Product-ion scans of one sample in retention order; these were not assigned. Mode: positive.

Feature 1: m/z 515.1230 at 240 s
135.0410	25
158.9641	23
163.0323	20
163.8415	19
173.9303	24
177.0202	24
178.0279	26
179.0328	26
180.8727	17
191.0688	25
192.0440	25
193.0105	17
195.0704	16
208.0325	33
235.0548	23
253.0854	23
259.1153	23
281.0484	34
308.9134	20
310.0408	22
338.0401	20
353.0723	100
354.0839	32
376.9169	24
387.8294	34
498.1621	24
512.0641	19
513.2628	15

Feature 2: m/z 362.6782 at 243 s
98.0948	17
114.0894	28
117.1094	15
118.0783	15
121.0664	14
130.0707	19
146.0233	39
154.0636	27
187.0838	14
189.0675	69
190.0742	18
193.0713	39
195.0533	17
200.1282	16
201.0556	22
202.0438	15
206.0952	22
217.0867	25
218.0946	100
219.0973	30
244.0836	16
245.0827	27
247.1040	34
248.1072	61
249.1145	80
260.1020	25
269.1219	15
353.0699	35

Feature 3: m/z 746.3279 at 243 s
133.9766	25
177.1205	27
201.0105	23
268.1075	27
270.9797	23
281.0144	22
350.0370	23
352.9325	29
367.1426	27
442.2244	29
450.2208	30
469.1761	23
470.0806	22
490.2457	26
497.2081	100
498.2121	62
502.4391	25
509.9979	22
512.0405	26
520.2063	25
588.2110	41
588.2689	27
616.2294	26
634.0137	24
635.4728	29
700.2770	22
737.2080	29
746.3250	94

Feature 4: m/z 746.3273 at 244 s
141.8786	41
180.9605	57
213.0714	46
220.2486	47
229.0242	46
233.1176	46
290.0609	36
309.0876	58
311.0677	36
353.0632	50
370.9966	53
397.0226	38
409.0290	37
412.1504	33
427.1948	42
452.0130	57
454.1863	37
476.8580	33
494.7861	35
497.2108	100
529.8925	49
581.1558	39
605.8241	47
607.0445	45
608.3643	45
667.0933	52
710.7491	40
737.5483	38

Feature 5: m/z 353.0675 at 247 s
98.9737	33
103.0623	55
120.0282	50
121.0311	53
122.0341	57
146.0333	85
164.0498	46
165.0165	100
165.0429	36
178.0244	54
179.0292	76
180.0351	44
191.0268	56
208.0308	51
226.0517	35
229.0600	47
233.8805	52
238.0752	30
253.0565	36
265.0589	51
274.0314	50
282.0472	36
297.0611	48
310.0396	35
325.0693	39
338.0424	80
339.0553	38
353.0636	82

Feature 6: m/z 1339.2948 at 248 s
289.0584	5
325.0914	5
329.0923	5
337.0487	7
357.0611	6
370.8740	7
375.0477	9
409.0008	5
422.7310	5
427.0509	5
460.0309	5
569.5457	5
579.1119	7
579.1807	5
589.0945	6
615.1329	6
619.1425	29
620.1600	18
621.1848	5
642.2538	5
677.8491	5
678.1342	6
680.0635	5
680.6346	6
681.1425	100
682.1488	26
683.1470	11
713.9310	5

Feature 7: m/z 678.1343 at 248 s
109.0294	8
114.1239	9
127.0356	13
179.0357	8
185.0395	14
203.0302	9
218.9833	9
219.0164	8
245.1039	8
329.0768	12
353.0632	69
354.0705	30
375.0474	41
376.0498	11
390.9153	8
397.0210	9
411.0279	8
442.9487	9
445.0456	10
469.0490	15
487.0557	13
537.1008	10
579.1266	10
618.9545	8
619.1450	100
620.1417	23
621.1223	16
657.4184	8

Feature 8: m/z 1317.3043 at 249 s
97.0273	24
99.0412	23
103.0100	17
109.0273	20
127.0389	24
146.0529	27
151.9489	16
207.0228	19
227.0736	20
252.1365	18
272.0881	16
345.1020	21
353.0659	100
354.0722	23
433.0106	21
469.0455	22
515.1300	18
533.6331	22
581.2566	26
608.9830	19
611.8892	18
614.9108	19
623.1328	24
624.1348	21
917.7797	17
1037.9646	21
1045.3065	20
1095.0457	20

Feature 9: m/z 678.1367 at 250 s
128.0449	38
141.1471	38
147.0070	39
183.0954	45
185.0423	49
201.0190	34
257.0717	39
267.0755	39
290.0916	38
353.0693	52
355.0821	69
375.0498	65
376.0396	45
397.0348	45
451.1293	35
456.8415	39
466.9102	53
483.7368	36
522.9337	44
537.1147	46
538.1161	47
596.0521	42
602.2439	44
610.3200	40
613.0864	50
619.1465	100
620.1314	92
674.7181	44

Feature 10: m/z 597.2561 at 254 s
114.0914	39
131.1126	30
135.0452	46
146.0217	40
167.9687	32
179.9075	39
187.1249	34
189.0676	34
190.0687	40
232.0799	34
234.0925	78
244.0678	32
246.1006	42
248.1004	30
264.0953	100
265.1111	51
266.1172	32
293.1338	30
329.0983	45
329.1452	33
331.0654	34
397.0075	33
447.0556	36
466.1544	56
474.0337	34
494.1904	30
509.1751	30
536.1519	30

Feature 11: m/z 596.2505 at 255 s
121.0599	25
135.0435	67
146.0224	34
173.0728	25
189.0648	65
204.0840	29
215.9079	32
235.0912	24
246.0853	43
249.0761	31
260.9411	25
263.0932	26
264.1003	100
265.0991	28
276.1047	28
277.1128	29
289.0960	29
373.1239	32
407.1358	24
425.1612	24
448.1269	31
448.9721	29
466.1539	39
491.1720	31
493.1963	26
509.1737	25
510.1937	28
592.8062	31

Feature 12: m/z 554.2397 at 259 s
121.0609	41
122.0693	41
139.9933	33
142.9357	30
144.0801	39
145.0373	31
147.0215	31
158.8835	32
189.0630	54
218.0944	74
226.8849	41
238.0912	34
248.1046	57
249.1175	37
249.1266	37
250.1150	40
260.1108	33
266.0810	35
288.1029	47
302.8840	34
303.1205	33
339.2266	35
342.1029	32
360.0953	41
433.1850	33
449.7567	31
450.1400	100
551.3223	33

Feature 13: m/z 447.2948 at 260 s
149.0192	22
173.0937	23
190.9228	20
201.0163	25
207.0774	11
227.1008	18
232.9659	16
235.1277	20
266.8707	10
281.0313	14
288.0749	21
297.1477	7
319.9911	21
323.2355	18
353.0674	16
360.2653	14
361.6946	6
371.2463	8
409.9678	10
413.0079	3
417.6927	9
429.2958	21
430.9510	17
443.2927	16
445.2224	17
447.2931	100

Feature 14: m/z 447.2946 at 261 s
133.9791	19
149.0217	17
159.1167	20
192.9468	21
214.0112	19
227.0589	15
243.0924	16
245.9245	9
302.8842	18
321.2136	13
341.2496	15
344.0421	27
344.2342	8
384.8130	22
414.4047	16
428.9579	12
441.8986	8
447.2938	100

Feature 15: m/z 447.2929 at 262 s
119.0906	13
179.0063	12
216.9356	4
221.1033	8
248.8607	10
259.3072	8
274.2101	8
291.1775	9
315.2134	11
393.8332	7
430.9842	10
442.7943	10
444.0180	8
444.9411	2
445.3022	12
447.2968	100

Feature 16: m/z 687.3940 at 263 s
107.9648	17
112.9576	16
114.1273	30
132.1365	13
136.8369	12
167.0854	40
168.0841	14
178.9157	18
195.0813	17
201.0981	16
211.0458	16
216.8095	17
225.1137	13
236.1390	14
244.8799	15
253.1228	54
253.8843	15
308.8711	12
312.8746	12
326.2104	100
327.2158	47
328.2249	12
414.8179	13
493.1722	12
506.7808	14
518.6918	17
522.8697	13
668.1021	13

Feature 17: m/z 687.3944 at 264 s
114.1324	23
138.8346	28
150.0876	23
167.0813	28
168.1000	33
197.0487	17
209.8993	24
301.2684	19
305.1534	21
326.2089	100
327.0970	21
327.2233	19
328.2102	25
354.1113	17
385.9495	22
398.7934	17
450.1490	22
454.2459	25
465.8828	18
483.7979	19
491.8423	20
515.3831	22
548.3677	24
553.0663	20
582.9710	17
602.2369	29
603.2405	24
604.2529	23

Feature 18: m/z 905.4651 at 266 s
106.1013	14
132.1378	11
135.0061	14
167.0945	34
225.1256	11
253.1251	14
254.1316	10
326.2126	100
327.2105	20
328.2032	11
329.1666	13
329.3580	13
350.0819	12
353.1284	20
361.4184	11
377.1908	11
422.1464	15
424.8168	10
450.1502	11
575.7664	11
602.2433	16
603.2345	11
618.2076	11
656.1591	10
697.1367	10
702.7181	10
737.1491	11
797.2703	11

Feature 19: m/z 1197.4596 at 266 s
237.9714	13
288.9369	10
289.0113	11
298.0850	13
298.1091	11
338.8894	8
341.2347	9
352.0957	10
391.1322	12
496.8562	13
503.0017	10
515.1620	12
580.2546	8
581.2523	12
582.2604	11
602.2374	30
603.2525	21
617.9998	9
618.0691	11
618.2109	100
619.2147	77
619.8269	12
620.2141	24
621.2093	14
622.1480	11
681.1857	15
795.6526	9
1097.6431	9

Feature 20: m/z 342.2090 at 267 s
105.0318	18
135.0385	12
152.0603	14
157.0575	14
160.1203	17
166.0752	15
167.0592	4
167.0848	100
168.0924	15
168.9191	13
171.0339	8
176.9670	5
220.9909	14
253.1222	31
254.1206	12
260.8350	11
302.2228	15

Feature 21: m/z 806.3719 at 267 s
121.0577	13
158.9864	13
218.0950	13
224.9733	13
270.9504	12
310.1186	20
325.0831	31
336.0924	12
353.1245	38
353.1833	19
354.1213	20
405.0898	15
433.2762	20
499.8287	14
522.7747	12
575.0312	13
580.2500	14
589.0614	13
602.2361	100
602.3253	13
603.2352	41
604.2094	26
604.2451	24
605.2609	17
608.6449	12
618.1979	14
681.1858	12
682.0484	15

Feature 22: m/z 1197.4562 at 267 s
282.7255	9
320.8889	8
323.0531	16
329.9977	11
353.0973	12
450.5168	9
450.9521	9
484.8452	12
505.1601	15
514.9409	13
515.1769	12
516.1721	10
517.1472	8
536.8291	12
602.1954	12
604.2338	8
610.8761	8
618.2060	100
619.2211	25
620.2208	19
621.2164	9
709.1909	9
752.7611	9
866.1208	11
1015.8033	14
1084.4036	11
1095.0139	10
1133.4918	13

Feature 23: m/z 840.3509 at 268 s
133.0934	33
310.1187	57
344.8986	20
351.9945	18
353.1308	64
358.8761	37
406.8221	25
433.7979	17
459.8878	28
471.5186	24
487.4601	23
489.1885	30
493.1893	23
519.1672	20
536.9438	28
555.7467	21
559.7985	27
566.6188	26
578.8981	15
590.8494	25
602.2408	100
603.2499	88
604.2037	30
604.2556	18
614.0820	30
636.7627	18
640.1724	20
686.6606	20

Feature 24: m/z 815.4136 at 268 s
171.0571	30
193.0432	20
239.1458	32
268.0748	36
283.0767	20
327.1041	25
340.2204	28
353.1228	55
354.1278	22
377.8594	26
393.1971	19
424.9354	20
442.8817	19
444.0846	29
446.1547	27
455.1964	22
505.7591	22
554.2697	26
601.7650	32
602.2391	100
602.3331	34
603.2385	57
604.2311	24
612.1452	19
637.4057	31
650.9991	29
653.7238	20
774.3068	36

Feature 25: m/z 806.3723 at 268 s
286.1658	27
353.1327	71
354.1166	39
355.0294	14
355.1231	30
355.3219	19
356.0802	17
357.4071	24
380.9763	17
384.9998	30
454.1185	18
463.8101	20
555.9391	36
561.0518	23
577.1803	31
580.8056	28
601.3501	15
602.2345	100
603.2152	44
604.2429	23
604.4532	12
605.2511	23
609.9067	15
616.6690	12
695.1406	24
708.6654	18
747.9626	20
772.7624	23

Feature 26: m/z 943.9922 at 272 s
234.9781	67
260.9105	8
270.1450	52
314.8848	53
353.1234	38
446.8784	45
468.1238	58
489.1405	48
560.8165	53
573.7384	38
580.8780	47
614.6892	67
634.1343	17
634.8060	34
637.7278	100
639.1661	22
683.6708	50
693.6360	33
755.1216	30
786.7570	62
798.1359	64
798.7488	33
822.4339	69
900.4678	45
943.9962	84

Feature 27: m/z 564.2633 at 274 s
114.0894	51
129.0965	38
137.1792	52
143.1569	56
146.0292	56
162.0195	42
189.0638	100
218.0966	91
218.1197	66
222.0853	57
230.9135	40
232.1127	43
243.9865	68
245.1132	74
250.0793	58
272.1051	40
273.1034	41
289.0245	43
293.9038	43
299.9190	42
391.1510	64
419.8468	41
435.1567	57
435.3412	44
477.1975	69
478.2111	38
512.1934	44
523.2473	44

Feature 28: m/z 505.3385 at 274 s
107.9605	11
162.0449	7
251.9247	13
258.9032	5
260.9632	8
262.0898	11
264.9393	10
276.8493	5
291.1601	7
322.0411	7
332.8706	10
356.9030	8
388.9933	12
390.8916	10
404.8574	11
406.4287	6
429.2829	6
437.2243	7
438.9031	7
462.4436	7
467.9856	8
500.2508	4
503.3002	3
505.3350	100

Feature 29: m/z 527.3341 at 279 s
166.9591	16
215.1133	13
217.0765	26
244.0897	17
252.9815	21
270.8393	21
277.2509	16
279.0998	34
295.0350	16
311.1527	8
348.6613	28
355.0564	15
379.9407	15
386.9832	22
389.9645	14
397.1187	26
417.0183	16
418.6782	13
425.1004	30
427.9119	3
446.1304	12
484.3462	15
515.2711	24
516.3469	10
521.6110	4
527.3361	100

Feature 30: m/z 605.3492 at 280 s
139.1165	25
146.0917	41
189.0712	22
271.8327	28
287.3325	22
303.8862	25
321.1638	30
332.8460	25
349.1892	27
354.1382	20
355.0932	70
389.1357	25
394.8651	32
401.8285	20
414.8224	19
419.1956	21
423.2436	18
435.8365	25
452.8946	26
455.8048	17
487.0306	23
527.3310	100
528.3484	55
554.1585	33
571.1345	25
585.7626	16
595.3341	28
597.4922	38

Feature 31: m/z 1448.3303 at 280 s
135.9863	6
148.0733	5
287.1369	6
296.3149	7
393.7506	5
400.9872	5
433.7781	5
483.3524	10
525.3358	8
527.3378	100
528.3454	35
529.3301	15
545.3534	8
546.3618	6
605.2476	6
620.2241	5
626.6646	6
685.9530	5
881.9614	7
943.9622	5
944.0082	5
945.4084	5
1057.9330	9
1068.6868	5
1138.6450	6
1284.3514	6
1322.2876	7
1334.4377	7

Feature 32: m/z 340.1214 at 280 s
98.9781	12
100.0860	14
135.0456	14
159.1222	9
166.1089	15
170.0724	13
171.1148	11
172.0429	15
176.9884	13
183.9612	12
193.9074	14
194.0682	11
198.0665	15
200.0458	14
209.0643	11
209.2226	19
211.9694	14
213.0923	13
215.0812	12
225.0482	11
226.0676	15
245.0359	9
254.0653	12
256.0774	11
269.0821	100
270.0571	15
270.0884	10
271.0818	12

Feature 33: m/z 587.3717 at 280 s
138.0200	4
173.0075	13
218.0923	10
248.9301	16
270.7182	13
277.1282	13
307.0761	18
336.8667	12
363.3094	9
369.0220	15
377.1178	12
381.9918	11
394.9996	14
438.2039	11
438.8917	12
452.2129	5
468.1719	12
481.8305	16
483.3437	11
484.4900	10
489.7928	11
497.2252	10
525.6141	13
526.3992	12
527.3346	100
527.9941	6
528.3369	12
529.3488	11

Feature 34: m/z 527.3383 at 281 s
202.1667	8
253.1846	13
278.0169	12
285.1808	10
289.1065	9
298.1335	11
299.1378	8
327.2560	14
331.0438	14
344.2049	13
348.8954	10
359.7220	10
387.2025	12
392.8705	12
428.3608	12
428.4967	13
429.2469	10
471.3338	12
481.8528	6
483.3481	11
484.3244	5
486.0648	6
518.8918	8
520.8477	6
524.5607	13
525.2944	7
525.3541	9
527.3311	100

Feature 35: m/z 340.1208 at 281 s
109.0222	12
113.9669	9
121.1039	13
137.0226	19
161.9161	10
165.0768	8
171.0809	19
172.1317	5
181.0681	9
182.0663	11
186.0647	5
193.2179	10
194.0710	9
195.0815	9
198.0742	13
199.0742	11
209.0672	10
211.9868	9
213.0910	20
227.0621	8
228.0649	8
254.0592	22
268.9952	6
269.0807	100
270.0922	22
271.0809	9
271.8984	6

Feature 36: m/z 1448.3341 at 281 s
137.9756	18
293.8909	29
325.1819	26
355.2140	16
460.8369	29
467.2637	21
490.9344	22
527.3339	100
527.5617	21
528.3423	42
529.3484	18
588.3136	21
604.2296	21
605.2280	16
625.9175	18
803.7754	39
866.7722	18
881.7547	21
928.0968	16
943.5186	17
945.0018	16
948.1582	24
960.9358	16
1044.1382	27
1165.0148	22
1190.2576	39
1279.5559	19
1406.7502	26

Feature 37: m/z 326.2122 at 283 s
120.9921	46
152.0570	41
164.9462	34
165.0724	43
166.0789	28
167.0801	100
168.0872	23
173.0074	26
216.0775	33
218.0891	30
253.1300	31
262.9705	35
281.1448	8
301.8009	30
309.8898	28

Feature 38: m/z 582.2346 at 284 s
112.0879	43
136.9464	57
146.0218	39
174.9001	42
189.0684	42
218.0922	87
222.9035	40
234.0884	46
238.0914	40
244.0771	44
248.1192	66
249.1130	40
250.1151	100
265.1797	54
266.0956	42
288.1104	55
299.0895	41
329.3655	39
392.8387	40
407.1458	48
420.4677	55
422.1512	42
450.1476	62
451.1556	49
452.1746	49
493.1725	78
543.3234	44
565.2752	60

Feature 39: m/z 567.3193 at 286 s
113.1270	57
133.0639	39
133.1029	48
133.9838	37
146.0965	69
183.1065	44
185.0724	62
186.0810	53
226.9542	32
232.1043	44
263.0580	43
263.0806	46
270.8656	45
272.9332	48
298.1164	46
350.1979	36
381.9297	43
392.9179	57
421.8445	39
456.7828	41
467.2657	100
467.3111	38
469.2751	36
470.2715	39
471.0358	36
498.0733	43
500.0830	48
551.2997	38

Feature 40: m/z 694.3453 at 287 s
133.8615	11
169.8387	10
180.1638	12
181.1670	9
219.9034	6
224.9912	7
250.1780	100
251.1837	23
277.9801	9
333.8485	10
354.8835	9
360.1029	10
393.8015	8
413.0241	7
442.8612	7
467.1601	18
470.1069	8
478.8686	6
485.1783	9
533.0223	8
533.2842	14
537.2119	11
547.2175	6
558.7824	11
564.2437	13
579.0568	6
615.1533	9
635.1423	6

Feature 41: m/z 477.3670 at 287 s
121.1103	8
177.0888	10
197.2249	9
238.1588	12
240.9157	8
249.1119	16
250.0489	12
250.0898	16
250.1780	100
250.7355	5
251.1876	19
252.9939	9
257.9277	15
285.9507	13
292.0067	13
300.0193	8
304.0282	10
319.2225	11
345.1393	7
379.8821	11

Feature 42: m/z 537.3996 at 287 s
107.1124	18
121.0906	21
154.9916	17
218.0979	14
224.0060	47
225.0100	31
225.9206	20
226.0074	20
250.1906	21
266.0845	19
278.1726	14
307.0614	16
309.0719	100
309.1474	18
310.0760	44
311.0815	26
312.0869	17
319.0628	12
320.9709	23
338.9249	26
364.0339	14
404.7979	13
433.2016	19
447.9099	19
450.1367	23
474.9785	14
509.1222	16
524.8746	13

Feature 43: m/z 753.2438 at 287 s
224.0131	32
224.2217	16
250.1825	41
264.0948	41
307.0583	30
308.0566	23
308.9025	25
308.9375	23
309.0752	100
310.0733	53
310.1084	27
311.0785	30
311.1418	35
348.8616	23
381.7813	25
437.2124	27
469.3952	11
469.8006	18
514.7737	8
562.7933	20
565.1281	15
575.9670	30
606.3987	32
685.1289	30
697.0685	33
707.9193	33
728.7006	16
737.2519	15

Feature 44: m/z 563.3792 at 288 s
224.0101	3
231.0258	4
265.9028	4
287.9939	5
309.0635	3
311.0822	4
314.0414	4
316.0798	5
330.9674	4
332.0291	4
360.8209	5
387.3000	3
389.2570	4
412.7168	5
414.8017	6
427.1625	4
436.1368	9
463.2536	4
473.4486	4
485.8098	6
487.5793	4
490.3387	5
505.3391	4
506.5523	5
516.8983	4
536.1193	4
561.3212	3
563.3763	100

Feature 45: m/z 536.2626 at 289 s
98.0318	6
99.0671	6
117.0964	4
161.0181	4
207.1032	7
218.1038	6
219.1014	5
224.0074	19
225.0061	6
226.0164	5
242.0248	7
249.1171	10
250.1798	10
251.1769	5
257.0718	5
266.0845	6
288.0918	5
308.9935	5
309.0734	100
310.0809	32
327.0411	7
345.8644	7
359.2537	7
376.9474	5
379.1493	5
406.8226	5
419.2481	5

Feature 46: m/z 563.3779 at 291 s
103.0426	4
145.0952	3
273.1099	5
274.1810	3
300.3545	3
307.0729	3
309.1061	2
315.7514	2
319.1059	3
325.0566	3
347.0877	3
353.1878	3
385.9077	3
407.2129	3
413.7534	3
420.2480	3
428.2129	2
433.7993	4
438.0086	3
440.7955	2
452.9035	3
454.1921	3
468.7367	2
488.0463	3
499.2915	3
537.9422	3
561.3536	4
563.3796	100

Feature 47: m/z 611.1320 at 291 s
136.0793	6
185.8071	5
237.0702	6
258.9810	7
275.9470	7
279.1533	7
283.9120	6
284.1065	7
285.1038	6
286.2307	6
309.0678	15
323.2864	5
323.8699	9
325.0496	100
325.1355	5
326.0545	33
327.0490	15
328.0742	6
334.1148	6
337.0132	6
365.9625	5
422.0010	6
453.4459	6
482.7974	6
498.7047	5
524.1556	9
527.3523	7
608.3712	5

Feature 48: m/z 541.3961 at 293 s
135.0480	27
170.8937	35
175.1346	28
184.0748	35
223.9986	32
240.0335	28
240.9810	32
251.9697	32
257.1449	36
259.0898	28
261.0091	32
281.0085	30
291.0592	38
306.1255	22
309.0684	100
310.0836	28
320.9930	25
332.8571	19
332.9624	28
350.0901	20
385.0791	24
388.0374	25
407.2490	27
427.0152	31
442.9877	25
443.9014	29
450.1326	21
534.3383	28

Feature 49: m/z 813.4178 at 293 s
103.0305	17
107.9650	18
133.0823	29
224.0042	22
242.1813	18
268.9758	18
304.9943	26
309.0775	100
310.0790	27
311.0862	21
329.2467	22
361.0030	17
362.9342	11
373.9286	9
413.8343	18
444.8202	21
458.9763	21
480.9623	19
489.3177	9
566.1469	18
577.4738	22
618.1545	19
623.8930	21
624.9324	18
649.8489	25
682.0445	26
694.0255	18

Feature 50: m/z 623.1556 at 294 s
111.1018	21
133.9838	21
140.1102	23
140.9606	20
141.1048	23
151.0917	28
163.0222	20
195.1232	20
203.9335	23
238.9886	45
252.9815	24
254.0190	97
255.0275	25
257.0146	25
269.0873	20
271.0842	19
274.8567	20
309.0749	70
310.0818	23
337.0721	100
338.0633	19
341.1359	18
346.0758	18
434.1981	43
435.1990	26
463.2755	20
472.7954	20
590.0092	18

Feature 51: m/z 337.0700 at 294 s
111.0851	30
124.0876	34
149.0170	27
157.0177	39
168.0306	15
183.0823	24
187.0079	25
201.0137	24
202.0167	40
202.1780	37
210.9998	28
217.8837	30
237.0332	37
238.9983	32
251.0195	46
254.0241	27
256.9987	7
261.0141	33
268.0200	22
270.9916	25
273.0153	33
277.0051	100
294.2117	26
335.2249	24

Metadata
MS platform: maXis
Sample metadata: run type: standard; material: natural product library compound MLS001047529; method: Bruker maXis qTOF, positive ESI, C18 reversed phase LC-MS/MS
Title: NIH Natural Products Library
MassIVE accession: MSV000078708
